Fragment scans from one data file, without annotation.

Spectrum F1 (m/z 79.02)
strong (>30%): 64.00
medium (5-30%): 59.97 61.01 62.99
weak (<5%): 53.17 55.19 58.90 73.84 79.02

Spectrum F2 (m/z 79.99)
strong (>30%): 51.69 53.04

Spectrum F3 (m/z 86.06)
strong (>30%): 53.00
medium (5-30%): 53.19 80.34

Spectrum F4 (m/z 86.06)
strong (>30%): 53.00
medium (5-30%): 52.68 53.11 54.00 54.03 56.70 69.03 72.91 74.07 80.53

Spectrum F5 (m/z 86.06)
strong (>30%): 53.00
medium (5-30%): 55.35 61.99 63.23 67.66
